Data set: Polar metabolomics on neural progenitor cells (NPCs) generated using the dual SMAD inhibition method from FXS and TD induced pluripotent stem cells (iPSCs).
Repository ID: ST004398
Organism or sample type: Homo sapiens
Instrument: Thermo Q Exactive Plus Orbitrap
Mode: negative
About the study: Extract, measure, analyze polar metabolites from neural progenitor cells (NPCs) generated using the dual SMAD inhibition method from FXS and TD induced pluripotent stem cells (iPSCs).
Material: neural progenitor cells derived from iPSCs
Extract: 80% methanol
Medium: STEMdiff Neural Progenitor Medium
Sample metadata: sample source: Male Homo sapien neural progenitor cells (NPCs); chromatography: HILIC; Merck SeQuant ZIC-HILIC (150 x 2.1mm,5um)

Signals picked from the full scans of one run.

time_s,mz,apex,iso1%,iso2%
312,348.953,1.5e5,38,-
312,290.983,1.3e5,-,-
312,289.986,1.8e5,12,-
314,172.957,1.1e6,-,-
314,226.083,4.4e5,16,-
314,269.979,4.1e5,-,-
314,73.028,3.4e5,-,-
314,154.946,3.0e5,-,-
314,102.055,2.9e5,-,-
314,88.616,2.5e5,-,-
314,157.086,1.4e5,-,-
314,276.932,1.4e5,-,-
314,129.018,1.4e5,-,-
315,103.039,1.0e6,-,-
315,89.031,7.7e5,-,-
315,117.019,7.5e5,-,-
315,89.027,4.1e5,-,-
315,106.043,2.9e5,-,-
315,144.019,2.7e5,-,-
315,127.014,2.1e5,-,-
315,139.061,2.0e5,-,-
315,207.052,1.8e5,-,-
315,192.088,1.7e5,-,-
315,134.054,1.7e5,-,-
315,192.041,1.4e5,-,-
315,166.025,1.4e5,-,-
315,108.027,1.3e5,-,-
315,304.053,1.3e5,-,-
316,283.164,3.0e5,12,-
316,212.074,2.0e5,-,-
318,96.968,2.1e5,-,-
318,168.077,1.9e5,-,-
318,185.111,1.7e5,-,-
318,156.040,1.4e5,-,-
319,146.965,4.2e5,-,-
319,152.082,1.8e5,-,-
319,206.068,1.7e5,-,-
319,176.065,1.5e5,-,-
319,199.097,1.5e5,-,-
319,174.030,1.4e5,-,-
321,235.953,3.8e5,-,-
321,92.032,3.8e5,-,-
321,148.062,3.4e5,-,-
321,181.051,2.2e5,-,-
321,122.054,2.0e5,-,-
321,152.001,2.0e5,-,-
321,197.057,1.8e5,-,-
321,186.066,1.7e5,-,-
321,179.093,1.5e5,-,-
321,188.082,1.4e5,-,-
321,215.104,1.4e5,-,-
321,313.931,1.3e5,-,-
321,322.069,7.0e5,7,-
322,299.066,2.5e5,-,-
322,489.034,2.0e5,23,18
322,519.155,1.7e5,-,-
322,110.071,1.7e5,-,-
322,275.047,1.4e5,-,-
322,411.057,1.1e6,16,12
324,79.953,2.2e5,-,-
324,437.053,2.0e5,-,-
324,182.963,1.5e5,-,-
324,85.039,1.4e5,-,-
324,679.124,1.4e5,-,-
324,419.042,4.2e5,22,-
325,280.079,3.0e5,-,-
325,189.003,1.8e5,-,-
325,113.023,1.5e5,-,-
325,735.267,1.5e5,-,-
326,124.047,2.0e5,-,-
326,101.034,1.5e5,-,-
327,457.177,3.3e5,-,-
328,117.019,7.0e5,-,-
328,266.089,2.6e5,-,-
328,96.976,2.4e5,-,-
328,435.175,1.7e5,-,-
328,224.057,1.5e5,-,-
329,80.964,6.5e5,-,-
329,93.027,1.5e5,-,-
329,434.171,8.5e5,-,-
329,678.305,1.7e5,-,-
331,115.029,3.7e5,-,-
331,83.032,2.0e5,-,-
332,96.044,2.0e5,-,-
333,138.066,1.1e6,-,-
333,237.210,9.7e5,-,-
333,253.086,9.5e5,-,-
333,269.082,6.6e5,-,-
333,251.070,5.5e5,-,-
333,160.062,5.4e5,-,-
333,240.084,2.5e5,-,-
333,406.140,1.4e5,-,-
333,223.083,1.3e5,-,-
334,237.111,9.4e5,-,-
335,79.954,7.8e5,-,-
335,299.092,7.1e5,-,-
335,80.964,6.3e5,-,-
335,193.065,6.0e5,-,-
335,228.088,5.9e5,-,-
335,473.174,4.8e5,-,-
335,240.098,4.7e5,-,-
335,269.116,3.1e5,-,-
335,241.091,2.9e5,-,-
335,249.089,2.6e5,-,-
335,124.970,2.2e5,-,-
335,168.040,2.0e5,-,-
335,199.098,1.6e5,-,-
335,85.039,1.4e5,-,-
335,448.179,3.3e5,-,-
336,73.028,3.0e5,-,-
336,267.073,2.1e5,-,-
337,275.047,1.8e5,-,-
338,238.878,5.6e5,-,-
338,140.985,2.3e5,-,-
338,171.102,1.9e5,-,-
338,237.061,6.2e5,-,-
338,238.873,5.3e5,-,-
338,235.329,5.1e5,-,-
339,235.324,5.3e5,-,-
339,81.950,2.1e5,-,-
339,212.074,2.1e5,-,-
339,122.032,1.6e5,-,-
339,277.071,1.6e5,-,-
339,237.114,6.9e5,-,-
340,237.064,6.0e5,-,-
340,80.964,5.6e5,-,-
340,281.248,1.9e5,-,-
341,255.100,5.9e5,-,-
341,267.100,2.8e5,-,-
341,249.089,2.6e5,-,-
341,257.079,2.2e5,-,-
341,226.110,2.1e5,-,-
341,273.110,2.1e5,-,-
341,378.145,1.3e5,-,-
343,94.037,2.0e5,-,-
343,248.079,1.3e5,-,-
344,428.107,1.6e5,-,-
345,251.105,3.0e5,-,-
345,135.970,1.7e5,-,-
345,411.155,2.2e5,-,-
345,411.108,1.9e5,-,-
346,427.103,1.1e6,-,-
346,189.003,3.4e5,-,-
346,174.030,2.0e5,-,-
346,446.127,1.3e5,-,-
348,190.073,1.1e6,-,-
348,123.019,1.0e6,-,-
348,117.019,9.8e5,-,-
348,212.094,8.7e5,-,-
348,146.054,8.3e5,-,-
348,178.061,7.2e5,-,-
348,174.077,6.9e5,-,-
348,169.051,6.8e5,-,-
348,89.013,6.7e5,-,-
348,204.088,6.2e5,-,-
348,76.003,6.1e5,-,-
348,162.030,5.2e5,-,-
348,185.046,5.0e5,-,-
348,143.035,4.9e5,-,-
348,97.003,4.9e5,-,-
348,158.054,4.2e5,-,-
348,100.003,4.0e5,-,-
348,76.987,3.9e5,-,-
348,149.082,3.6e5,-,-
348,94.040,3.5e5,-,-
348,155.045,3.4e5,-,-
348,135.038,3.2e5,-,-
348,99.055,3.1e5,-,-
348,137.071,3.1e5,-,-
348,134.046,2.8e5,-,-
348,72.992,2.7e5,-,-
348,106.043,2.6e5,-,-
348,220.083,2.5e5,-,-
348,164.057,2.4e5,-,-
348,73.015,2.3e5,-,-
348,171.030,2.2e5,-,-
348,96.044,2.2e5,-,-
348,192.041,2.2e5,-,-
348,119.048,2.1e5,-,-
348,229.073,2.1e5,-,-
348,170.071,2.1e5,-,-
348,112.003,2.0e5,-,-
348,167.045,2.0e5,-,-
348,72.008,2.0e5,-,-
348,242.068,1.9e5,-,-
348,127.014,1.8e5,-,-
348,382.129,1.6e5,-,-
348,178.081,1.6e5,-,-
348,265.120,1.5e5,-,-
348,265.084,1.5e5,-,-
348,223.083,1.3e5,-,-
349,119.024,1.1e6,-,-
349,200.093,8.6e5,-,-
349,191.057,8.1e5,-,-
349,156.056,7.2e5,-,-
349,151.050,6.9e5,-,-
349,177.041,6.3e5,-,-
349,425.171,5.3e5,19,-
349,419.042,5.1e5,23,8
349,199.062,4.9e5,-,-
349,182.046,4.5e5,-,-
349,201.089,4.4e5,-,-
349,188.093,4.4e5,-,-
349,115.029,4.2e5,-,-
349,513.146,3.8e5,22,17
349,170.046,3.6e5,-,-
349,118.003,3.6e5,-,-
349,215.068,3.5e5,-,-
349,144.019,3.2e5,-,-
349,164.065,2.8e5,-,-
349,119.034,2.6e5,-,-
349,125.071,2.6e5,-,-
349,139.014,2.5e5,-,-
349,100.998,2.5e5,-,-
349,187.081,2.5e5,-,-
349,168.077,2.2e5,-,-
349,335.068,2.2e5,-,-
349,85.003,2.1e5,-,-
349,437.053,1.8e5,-,-
349,735.267,1.8e5,-,-
349,757.253,1.7e5,-,-
349,418.046,1.6e5,-,-
349,276.100,1.5e5,-,-
350,213.089,1.1e6,-,-
350,214.073,1.1e6,-,-
350,216.088,1.1e6,-,-
350,210.078,1.0e6,-,-
350,201.077,9.0e5,-,-
350,126.018,8.5e5,-,-
350,188.057,8.4e5,-,-
350,228.089,8.0e5,-,-
350,196.062,8.0e5,-,-
350,203.093,7.0e5,-,-
350,155.035,6.4e5,-,-
350,211.073,6.2e5,-,-
350,187.072,5.9e5,-,-
350,158.071,5.7e5,-,-
350,243.100,5.4e5,-,-
350,158.035,5.1e5,-,-
350,203.057,4.9e5,-,-
350,226.073,4.5e5,-,-
350,224.094,4.2e5,-,-
350,149.034,4.2e5,-,-
350,242.104,4.1e5,-,-
350,223.073,4.1e5,-,-
350,148.062,4.0e5,-,-
350,227.104,4.0e5,-,-
350,180.077,3.9e5,-,-
350,172.070,3.8e5,-,-
350,172.051,3.8e5,-,-
350,217.072,3.8e5,-,-
350,230.068,3.4e5,-,-
350,192.033,3.4e5,-,-
350,212.057,3.0e5,-,-
350,180.041,2.9e5,-,-
350,246.099,2.9e5,-,-
350,227.068,2.9e5,-,-
350,197.057,2.8e5,-,-
350,195.067,2.8e5,-,-
350,271.095,2.7e5,-,-
350,192.077,2.6e5,-,-
350,259.095,2.6e5,-,-
350,119.043,2.6e5,-,-
350,282.111,2.5e5,-,-
350,108.044,2.5e5,-,-
350,258.099,2.4e5,-,-
350,231.100,2.4e5,-,-
350,264.100,2.4e5,-,-
350,214.109,2.4e5,-,-
350,174.041,2.4e5,-,-
350,186.066,2.3e5,-,-
350,221.067,2.2e5,-,-
350,222.078,2.2e5,-,-
350,131.060,2.1e5,-,-
350,216.052,2.1e5,-,-
350,231.088,2.1e5,-,-
350,268.095,2.0e5,-,-
350,296.127,2.0e5,-,-
350,234.099,2.0e5,-,-
350,192.088,1.9e5,-,-
350,238.074,1.9e5,-,-
350,285.111,1.9e5,-,-
350,239.068,1.9e5,-,-
350,204.052,1.8e5,-,-
350,270.111,1.8e5,-,-
350,253.121,1.7e5,-,-
350,163.025,1.7e5,-,-
350,241.120,1.7e5,-,-
350,294.111,1.6e5,-,-
350,280.132,1.6e5,-,-
350,91.039,1.5e5,-,-
350,224.057,1.5e5,-,-
350,256.084,1.5e5,-,-
350,297.111,1.5e5,-,-
350,227.093,1.5e5,-,-
350,233.068,1.5e5,-,-
350,252.089,1.5e5,-,-
350,281.116,1.4e5,-,-
350,238.108,1.4e5,-,-
350,284.127,1.4e5,-,-
350,271.131,1.3e5,-,-
350,247.095,1.3e5,-,-
351,269.116,2.5e5,-,-
351,266.116,2.3e5,-,-
352,162.077,5.8e5,-,-
352,384.144,4.8e5,-,-
352,142.040,4.8e5,-,-
352,218.068,3.7e5,-,-
352,218.104,3.5e5,-,-
352,189.041,3.4e5,-,-
352,213.078,3.4e5,-,-
352,126.030,3.3e5,-,-
352,219.088,3.2e5,-,-
352,197.082,3.2e5,-,-
352,215.093,3.0e5,-,-
352,206.068,2.2e5,-,-
352,208.062,2.0e5,-,-
352,130.050,1.9e5,-,-
352,156.040,1.8e5,-,-
352,308.126,1.3e5,-,-
352,519.155,1.7e5,23,-
353,98.035,4.9e5,-,-
353,108.032,3.0e5,-,-
353,176.001,2.9e5,-,-
353,152.082,2.2e5,-,-
353,320.062,1.8e5,-,-
353,122.024,1.6e5,-,-
355,441.166,3.7e5,21,-
355,173.056,1.9e5,-,-
355,338.073,5.8e5,-,-
356,117.019,6.4e5,-,-
356,104.034,4.9e5,-,-
356,199.073,4.6e5,-,-
356,182.056,2.7e5,-,-
356,178.072,2.4e5,-,-
356,122.054,2.0e5,-,-
356,186.041,1.8e5,-,-
356,190.081,1.7e5,-,-
356,142.050,1.6e5,-,-
356,125.054,1.5e5,-,-
356,181.051,1.4e5,-,-
356,160.087,1.3e5,-,-
357,84.044,5.1e5,-,-
357,123.030,3.8e5,-,-
357,147.055,3.2e5,-,-
357,124.014,3.1e5,-,-
357,168.027,2.9e5,-,-
357,160.070,2.4e5,-,-
357,139.061,2.4e5,-,-
357,103.039,1.9e5,-,-
357,132.029,1.9e5,-,-
357,126.055,1.4e5,-,-
357,110.071,1.3e5,-,-
358,315.081,1.5e5,-,-
359,406.127,5.7e5,-,-
359,143.070,1.7e5,-,-
359,157.086,1.4e5,-,-
359,117.037,1.4e5,-,-
360,203.067,5.1e5,-,-
362,164.082,8.7e5,-,-
362,242.078,7.8e5,11,-
362,239.104,4.4e5,7,-
362,257.115,2.9e5,-,-
362,137.054,2.7e5,-,-
362,320.011,2.7e5,-,-
362,134.054,2.2e5,-,-
362,164.071,1.9e5,-,-
362,154.025,1.8e5,-,-
362,148.070,1.8e5,-,-
362,226.084,1.7e5,-,-
362,126.066,1.7e5,-,-
362,365.038,1.6e5,-,-
362,111.007,1.5e5,-,-
362,256.095,1.5e5,-,-
362,458.182,1.3e5,-,-
363,175.098,1.4e5,-,-
365,117.019,7.1e5,-,-
365,244.084,3.2e5,-,-
365,412.058,2.4e5,-,-
365,299.066,3.6e5,-,-
366,413.052,1.8e5,14,-
366,489.034,4.3e5,23,-
367,185.111,1.6e5,-,-
369,174.030,1.3e5,-,-
372,138.030,1.0e6,-,-
372,117.019,8.2e5,-,-
372,115.014,8.2e5,-,-
372,200.057,7.4e5,-,-
372,108.995,5.8e5,-,-
372,104.024,5.8e5,-,-
372,137.046,5.1e5,-,-
372,84.019,4.3e5,-,-
372,153.029,4.3e5,-,-
372,168.040,3.9e5,-,-
372,149.054,3.8e5,-,-
372,109.003,3.8e5,-,-
372,243.062,3.7e5,7,-
372,141.029,3.6e5,-,-
372,190.061,3.6e5,-,-
372,207.088,3.1e5,-,-
